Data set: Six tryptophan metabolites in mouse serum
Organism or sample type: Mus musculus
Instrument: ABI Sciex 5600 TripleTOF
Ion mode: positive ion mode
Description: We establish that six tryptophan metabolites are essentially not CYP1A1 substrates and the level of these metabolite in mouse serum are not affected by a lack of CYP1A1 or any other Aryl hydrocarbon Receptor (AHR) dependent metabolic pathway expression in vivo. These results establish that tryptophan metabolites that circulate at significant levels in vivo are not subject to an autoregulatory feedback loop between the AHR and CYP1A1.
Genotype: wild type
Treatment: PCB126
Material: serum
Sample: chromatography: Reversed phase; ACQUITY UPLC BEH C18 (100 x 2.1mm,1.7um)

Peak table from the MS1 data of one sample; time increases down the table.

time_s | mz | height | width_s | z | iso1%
112 | 611.363 | 4.2e2 | 40 | - | -
112 | 200.948 | 4.0e2 | 29 | - | -
112 | 269.136 | 4.0e2 | 43 | - | -
112 | 190.920 | 3.6e2 | 14 | - | -
112 | 258.978 | 3.4e2 | 14 | - | -
112 | 543.398 | 3.0e2 | 24 | - | -
112 | 262.889 | 2.6e2 | 26 | - | -
112 | 279.092 | 2.3e2 | 12 | - | -
112 | 284.870 | 2.2e2 | 14 | - | -
114 | 330.198 | 2.9e2 | 33 | - | -
114 | 171.062 | 2.7e2 | 12 | - | -
114 | 238.973 | 2.5e2 | 14 | - | -
114 | 182.031 | 2.5e2 | 17 | - | -
117 | 218.958 | 4.0e2 | 31 | - | -
117 | 358.994 | 3.8e2 | 31 | - | -
117 | 565.359 | 3.2e2 | 17 | - | -
119 | 394.020 | 1.3e3 | 10 | - | -
119 | 277.000 | 1.3e3 | 12 | - | -
119 | 612.403 | 7.3e2 | 105 | - | -
119 | 358.998 | 7.0e2 | 24 | - | -
119 | 261.028 | 4.6e2 | 12 | - | -
119 | 245.052 | 4.0e2 | 17 | - | -
119 | 716.522 | 3.0e2 | 36 | - | -
119 | 136.039 | 2.5e2 | 14 | - | -
119 | 504.320 | 2.0e2 | 24 | - | -
121 | 512.348 | 1.2e3 | 67 | - | -
121 | 275.993 | 1.1e3 | 17 | - | -
121 | 613.410 | 5.6e2 | 12 | - | -
121 | 379.233 | 5.3e2 | 33 | - | -
121 | 463.326 | 4.4e2 | 43 | - | -
121 | 289.201 | 4.2e2 | 71 | - | -
121 | 279.002 | 3.3e2 | 12 | - | -
121 | 249.178 | 3.3e2 | 21 | - | -
121 | 338.224 | 3.3e2 | 38 | - | -
121 | 707.452 | 3.2e2 | 12 | - | -
121 | 142.960 | 3.0e2 | 19 | - | -
121 | 386.113 | 2.9e2 | 21 | - | -
121 | 431.227 | 2.6e2 | 14 | - | -
121 | 380.975 | 2.1e2 | 10 | - | -
121 | 128.950 | 1.7e2 | 21 | - | -
